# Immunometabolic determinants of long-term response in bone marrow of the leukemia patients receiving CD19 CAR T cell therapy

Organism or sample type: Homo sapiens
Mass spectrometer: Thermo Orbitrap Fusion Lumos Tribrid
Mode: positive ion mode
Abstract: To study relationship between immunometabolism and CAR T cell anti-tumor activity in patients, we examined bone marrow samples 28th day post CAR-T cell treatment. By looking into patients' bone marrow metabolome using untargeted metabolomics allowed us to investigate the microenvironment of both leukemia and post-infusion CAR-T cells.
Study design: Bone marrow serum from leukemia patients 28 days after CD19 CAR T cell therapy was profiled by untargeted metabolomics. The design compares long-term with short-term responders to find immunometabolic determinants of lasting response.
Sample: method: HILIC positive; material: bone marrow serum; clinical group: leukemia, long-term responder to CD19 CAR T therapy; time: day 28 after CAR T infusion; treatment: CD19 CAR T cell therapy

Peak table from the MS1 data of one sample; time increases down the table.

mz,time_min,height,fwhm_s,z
256.1626,2.79,1.9e5,20,-
107.0491,2.81,1.5e6,2,-
795.6083,2.81,6.5e5,16,-
793.5927,2.82,2.5e5,19,-
234.0874,2.82,2.4e5,47,-
797.6237,2.82,2.4e5,17,-
299.1619,2.83,1.9e5,9,-
124.0869,2.84,1.6e6,4,-
398.3265,2.84,2.4e5,37,-
796.6188,2.85,4.9e5,17,-
379.1746,2.85,1.8e5,34,-
102.1277,2.86,1.9e6,6,-
178.0710,2.86,3.7e5,23,-
107.0491,2.87,1.7e6,5,-
158.9640,2.91,2.8e5,6,-
268.9984,2.91,2.5e5,14,-
186.9952,2.91,2.2e5,5,-
768.5893,2.94,1.3e6,18,1
482.3241,2.94,2.0e5,41,-
771.6086,2.95,2.9e5,17,-
742.5745,2.96,6.5e5,16,-
272.1857,2.96,2.6e5,7,-
87.0635,2.96,2.1e5,15,-
86.9536,2.96,2.1e5,17,-
83.0603,2.97,1.9e6,6,-
107.0491,2.97,1.8e6,5,-
310.2168,2.97,1.8e5,3,-
770.6036,2.98,5.1e5,20,-
86.9519,2.98,4.4e5,14,-
178.2884,3.03,1.3e6,4,-
780.5531,3.04,1.8e6,17,1
743.5780,3.04,3.2e5,17,-
124.0869,3.05,1.5e6,7,-
101.1073,3.05,2.0e5,36,-
158.9641,3.05,1.9e5,8,-
789.6159,3.06,9.2e5,17,-
372.3108,3.06,2.1e5,13,-
87.1776,3.06,2.0e5,12,-
368.2794,3.06,1.9e5,8,-
178.2881,3.09,1.5e6,2,-
264.1429,3.09,2.2e5,5,-
95.0603,3.10,4.7e5,10,-
482.4051,3.10,2.3e5,36,-
84.5089,3.10,2.1e5,25,-
87.5115,3.10,1.9e5,13,-
146.9803,3.11,6.9e5,83,-
790.6202,3.11,2.6e5,18,-
770.5687,3.11,2.2e5,15,-
199.1805,3.12,1.9e5,13,-
75.0997,3.12,1.9e5,26,-
87.1759,3.13,3.3e5,15,-
87.3999,3.13,2.9e5,18,-
754.5380,3.13,2.5e5,17,-
130.0862,3.13,2.1e5,6,-
750.5425,3.13,1.9e5,12,-
746.6044,3.14,3.4e5,18,-
773.5882,3.14,3.9e5,13,-
124.9998,3.14,2.8e5,24,-
235.1190,3.14,2.1e5,11,-
102.0913,3.15,3.1e5,22,-
84.5108,3.15,2.5e5,16,-
103.1311,3.15,2.2e5,32,-
84.6209,3.15,2.2e5,15,-
424.3631,3.15,2.1e5,12,-
185.0767,3.15,1.8e5,11,-
744.5897,3.16,6.0e5,19,1
198.1488,3.16,1.9e5,5,-
83.0603,3.17,1.9e6,5,-
142.0611,3.17,2.6e5,13,-
394.3524,3.17,2.0e5,5,-
772.5841,3.18,7.5e5,14,-
774.5983,3.18,2.6e5,12,-
92.0369,3.18,2.5e5,35,-
98.9841,3.19,5.0e5,25,-
446.1808,3.19,1.8e5,7,-
84.5097,3.20,2.6e5,9,-
499.3485,3.20,2.1e5,25,-
763.5938,3.21,5.1e5,17,-
282.2792,3.21,4.3e5,14,-
207.1240,3.21,2.4e5,21,-
274.2741,3.23,3.7e5,14,-
724.5260,3.23,1.9e5,6,-
84.6222,3.23,1.8e5,14,-
398.3268,3.24,3.0e5,8,-
189.6460,3.24,1.8e5,12,-
178.1227,3.25,1.8e5,7,-
83.0603,3.27,1.9e6,2,-
757.5569,3.27,1.8e6,19,-
300.2899,3.27,3.7e5,10,-
84.2869,3.28,1.3e6,15,-
84.3967,3.28,9.8e5,16,-
84.3984,3.28,4.9e5,15,-
189.6417,3.28,2.3e5,18,-
424.3630,3.28,2.0e5,5,-
372.3107,3.28,2.0e5,32,-
136.1120,3.29,1.9e5,15,-
299.1619,3.30,2.1e5,15,-
468.3894,3.30,1.9e5,9,-
124.0869,3.31,1.5e6,3,-
139.1230,3.31,8.7e5,47,-
